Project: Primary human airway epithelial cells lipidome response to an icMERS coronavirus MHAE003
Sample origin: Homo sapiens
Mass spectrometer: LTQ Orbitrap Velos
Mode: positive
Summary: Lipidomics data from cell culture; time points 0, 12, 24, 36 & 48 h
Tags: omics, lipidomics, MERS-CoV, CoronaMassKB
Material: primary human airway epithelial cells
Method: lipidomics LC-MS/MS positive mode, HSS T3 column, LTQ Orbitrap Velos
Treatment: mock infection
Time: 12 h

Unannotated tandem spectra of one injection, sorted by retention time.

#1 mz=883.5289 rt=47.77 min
- VS 50-100%: 283.149, 623.735
- S 20-50%: 601.732
- M 5-20%: 283.878, 622.776, 641.787
- W 0-5%: 602.372, 621.699, 624.620

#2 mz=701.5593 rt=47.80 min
- VS 50-100%: 184.107
- M 5-20%: 641.637, 642.625, 683.769
- W 0-5%: 517.622

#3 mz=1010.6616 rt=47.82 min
- VS 50-100%: 992.943
- S 20-50%: 506.707
- M 5-20%: 537.550, 625.785, 668.952, 686.732, 811.886, 830.905, 848.939, 882.204, 898.040, 899.163, 917.930, 925.708, 935.096, 964.230, 975.229, 994.029
- W 0-5%: 359.306, 527.511, 576.812, 612.817, 694.698, 740.412, 785.952, 810.936, 847.777, 854.065, 870.772, 897.362, 900.944, 909.688, 921.048, 936.836, 950.864, 999.182

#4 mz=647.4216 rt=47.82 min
- VS 50-100%: 535.297, 591.360, 647.422
- M 5-20%: 479.234

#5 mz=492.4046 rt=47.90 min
- VS 50-100%: 447.458
- M 5-20%: 474.579

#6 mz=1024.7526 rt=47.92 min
- VS 50-100%: 227.200, 255.232, 283.263
- W 0-5%: 95.086, 99.044, 111.044

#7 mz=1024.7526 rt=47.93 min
- VS 50-100%: 255.300, 283.315
- S 20-50%: 227.214, 1007.886
- W 0-5%: 284.104, 515.551, 531.601, 543.624, 1006.419

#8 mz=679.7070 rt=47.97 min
- VS 50-100%: 184.073, 340.357
- M 5-20%: 185.077

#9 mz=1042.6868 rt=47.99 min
- VS 50-100%: 556.676, 880.769
- S 20-50%: 718.685
- M 5-20%: 538.651, 951.870, 1025.037
- W 0-5%: 557.524, 821.555, 895.667

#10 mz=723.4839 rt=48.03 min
- VS 50-100%: 664.726
- S 20-50%: 390.470, 704.897, 705.830
- M 5-20%: 364.369, 476.543, 540.783, 597.192, 609.871, 660.924, 663.881, 665.812, 666.631, 667.708, 706.864
- W 0-5%: 334.392, 359.429, 362.418, 388.737, 450.510, 482.545, 538.882, 553.666, 581.748, 582.847, 599.819, 605.812, 621.858, 624.802, 625.804, 647.824, 660.003, 662.736, 678.827, 692.781, 707.515

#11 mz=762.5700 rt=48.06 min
- VS 50-100%: 577.711
- S 20-50%: 184.095, 621.707
- M 5-20%: 575.681, 576.700, 744.779
- W 0-5%: 185.055, 475.406, 476.381, 603.798, 675.513, 702.532, 703.702, 704.709

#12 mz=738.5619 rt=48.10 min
- VS 50-100%: 184.086
- M 5-20%: 720.780
- W 0-5%: 349.342, 475.519, 476.416, 679.666

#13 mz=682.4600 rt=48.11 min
- VS 50-100%: 664.847, 665.634
- S 20-50%: 541.693, 626.522
- M 5-20%: 174.170, 186.198, 202.195, 390.653, 446.814, 470.525, 510.779, 523.622, 525.905, 526.584, 556.853, 559.732, 566.750, 570.712, 587.740, 619.698, 634.699, 637.895, 639.672, 640.656, 670.949, 673.772
- W 0-5%: 188.045, 407.766, 476.568, 499.917, 555.632, 594.687, 601.845, 628.046, 632.919, 645.032

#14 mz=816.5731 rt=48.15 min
- VS 50-100%: 631.941, 798.855
- S 20-50%: 782.935, 799.901
- M 5-20%: 370.435, 477.678, 533.950, 581.763, 607.607, 620.643, 675.590, 704.829, 757.806, 758.786, 780.868, 782.018, 784.225
- W 0-5%: 262.298, 362.400, 488.401, 613.711, 621.699, 651.722, 662.029, 672.875, 676.805, 685.995, 704.008, 717.775, 722.768, 739.996, 753.853, 755.855, 757.024, 772.771, 784.903

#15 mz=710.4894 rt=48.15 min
- VS 50-100%: 591.359, 647.422
- S 20-50%: 497.245, 535.296, 553.307, 609.369
- M 5-20%: 479.234, 665.432
- W 0-5%: 495.264, 551.326

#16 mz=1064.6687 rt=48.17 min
- VS 50-100%: 902.942
- S 20-50%: 903.934

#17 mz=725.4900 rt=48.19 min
- VS 50-100%: 364.395, 665.734
- S 20-50%: 361.405, 365.367, 666.769, 706.800, 707.725
- M 5-20%: 362.374, 583.791, 584.682, 610.858, 647.669, 648.801, 664.844
- W 0-5%: 366.267, 412.691, 475.571, 476.556, 477.570, 483.502, 515.732, 541.783, 555.736, 576.868, 589.689, 597.376, 612.754, 613.757, 627.763, 651.791, 667.738, 669.741, 680.751, 681.853, 689.862, 708.787

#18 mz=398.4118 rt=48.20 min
- VS 50-100%: 356.388, 380.388
- S 20-50%: 338.378
- M 5-20%: 97.101, 354.373, 368.389
- W 0-5%: 111.117, 300.326, 310.346, 312.359, 350.375

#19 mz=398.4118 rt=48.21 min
- VS 50-100%: 299.243
- S 20-50%: 280.732, 357.719
- M 5-20%: 151.133, 171.035, 212.204, 235.283, 321.018, 323.743, 325.812, 339.388, 343.266, 362.731

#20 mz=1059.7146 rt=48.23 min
- VS 50-100%: 627.853, 704.746, 709.199, 838.010, 838.897, 898.042, 912.986, 1000.106
- S 20-50%: 573.753, 613.782, 628.963, 689.807, 733.450, 746.959, 754.626, 763.950, 765.373, 781.532, 793.783, 797.892, 809.967, 811.728, 864.813, 888.075, 891.937, 905.953, 914.207, 921.065, 930.036, 939.677, 940.957, 980.410, 1001.239, 1019.080, 1026.190, 1042.084

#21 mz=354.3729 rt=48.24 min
- VS 50-100%: 175.156
- M 5-20%: 267.058
- W 0-5%: 151.157, 175.904, 195.203, 263.299

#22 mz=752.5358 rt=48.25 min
- VS 50-100%: 184.143, 390.454
- S 20-50%: 363.440, 611.818, 665.630, 734.776
- M 5-20%: 364.400, 647.622, 692.731, 693.683, 733.935, 735.775
- W 0-5%: 185.224, 568.694, 569.727, 609.763, 676.823, 689.287, 694.833, 707.575, 709.913

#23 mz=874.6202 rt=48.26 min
- VS 50-100%: 689.941
- S 20-50%: 210.228, 856.798
- M 5-20%: 614.738, 840.944, 857.870
- W 0-5%: 548.829, 575.725, 687.857, 690.660, 704.926, 761.738, 762.956, 815.752, 817.072, 838.886, 839.969

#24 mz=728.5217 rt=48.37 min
- VS 50-100%: 184.143, 668.681
- M 5-20%: 544.614, 667.706, 669.680
- W 0-5%: 184.873, 545.659

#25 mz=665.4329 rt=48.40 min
- VS 50-100%: 647.644
- S 20-50%: 609.569
- M 5-20%: 591.520
- W 0-5%: 553.538, 608.751, 648.633

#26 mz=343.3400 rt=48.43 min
- VS 50-100%: 283.319
- M 5-20%: 282.316

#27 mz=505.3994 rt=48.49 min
- VS 50-100%: 417.672, 433.706, 445.679, 447.478, 459.682, 475.545, 488.749
- S 20-50%: 163.073, 377.889, 431.741, 441.779, 458.560, 463.653, 477.753
- M 5-20%: 207.234, 321.699, 339.734, 378.694, 457.741, 461.832, 497.092

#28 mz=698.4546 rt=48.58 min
- VS 50-100%: 681.638
- M 5-20%: 362.382, 638.667, 681.012
- W 0-5%: 364.318, 388.368, 603.272, 639.688, 679.764

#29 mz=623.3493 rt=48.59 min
- VS 50-100%: 455.161, 511.222
- S 20-50%: 399.099
- M 5-20%: 511.293
- W 0-5%: 427.131, 567.270

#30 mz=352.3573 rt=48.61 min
- VS 50-100%: 125.116, 335.365
- S 20-50%: 95.131, 292.338
- M 5-20%: 123.128, 153.133, 156.182, 255.295

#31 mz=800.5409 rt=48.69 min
- VS 50-100%: 782.805
- S 20-50%: 184.127
- M 5-20%: 390.353, 601.692, 615.864, 628.751, 659.886, 688.612, 741.769, 742.817, 764.881
- W 0-5%: 185.113, 306.158, 308.310, 377.417, 461.476, 475.524, 478.488, 533.798, 573.003, 575.798, 586.622, 616.850, 617.748, 661.667, 666.136, 699.921, 708.768, 713.758, 715.851, 726.796, 740.607, 744.746, 765.856, 766.896, 770.147

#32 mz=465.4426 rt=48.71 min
- VS 50-100%: 409.472
- M 5-20%: 99.133, 410.228, 435.743, 446.653, 448.670
- W 0-5%: 293.317, 307.365, 379.672, 407.672, 429.702, 434.708

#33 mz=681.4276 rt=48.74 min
- VS 50-100%: 513.240, 569.302
- S 20-50%: 184.073, 535.297, 537.276, 591.359
- M 5-20%: 185.077, 186.078, 439.203, 457.177, 479.234, 481.213, 495.268, 593.339, 625.363, 647.422
- W 0-5%: 551.340, 649.400

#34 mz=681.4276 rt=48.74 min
- VS 50-100%: 625.591
- M 5-20%: 569.496, 626.330, 647.673
- W 0-5%: 591.591

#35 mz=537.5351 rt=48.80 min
- VS 50-100%: 149.045, 299.061, 300.062
- S 20-50%: 183.149, 281.051, 282.051, 416.035
- M 5-20%: 95.085, 98.099, 106.913, 109.955, 150.044, 167.055, 176.019, 184.153, 223.063, 312.178, 344.978, 345.977, 353.253, 360.026, 366.378, 386.250, 394.396, 400.747, 406.223, 419.854, 425.150, 478.868, 481.201, 505.581

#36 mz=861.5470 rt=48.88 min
- VS 50-100%: 601.738
- S 20-50%: 750.022, 844.013
- M 5-20%: 519.852, 537.785, 619.728, 676.953, 706.347, 730.914, 843.163, 844.984
- W 0-5%: 386.751, 458.512, 521.944, 533.776, 537.059, 538.571, 549.520, 551.657, 555.568, 588.870, 602.615, 639.569, 674.749, 675.718, 682.019, 699.806, 716.191, 728.632, 730.183, 757.078, 804.143

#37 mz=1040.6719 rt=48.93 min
- VS 50-100%: 1022.966
- S 20-50%: 536.691
- M 5-20%: 518.742, 554.735, 698.896, 716.747, 860.950, 878.891, 1021.884
- W 0-5%: 506.682, 580.779, 601.742, 656.054, 673.972, 734.841, 759.085, 813.891, 846.667, 851.020, 895.337, 901.390, 902.025, 928.016, 951.121, 964.078, 990.038, 997.096, 1006.089, 1023.874, 1024.562

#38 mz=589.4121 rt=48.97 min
- VS 50-100%: 533.514
- S 20-50%: 544.546, 571.762
- M 5-20%: 531.738
- W 0-5%: 446.728, 515.759, 553.751, 570.677

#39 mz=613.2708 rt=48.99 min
- VS 50-100%: 596.330
- M 5-20%: 340.168, 594.826
- W 0-5%: 357.301

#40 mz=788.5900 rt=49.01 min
- VS 50-100%: 603.755
- S 20-50%: 184.195
- M 5-20%: 601.785, 602.790, 730.812, 770.814
- W 0-5%: 185.234, 604.657, 771.850
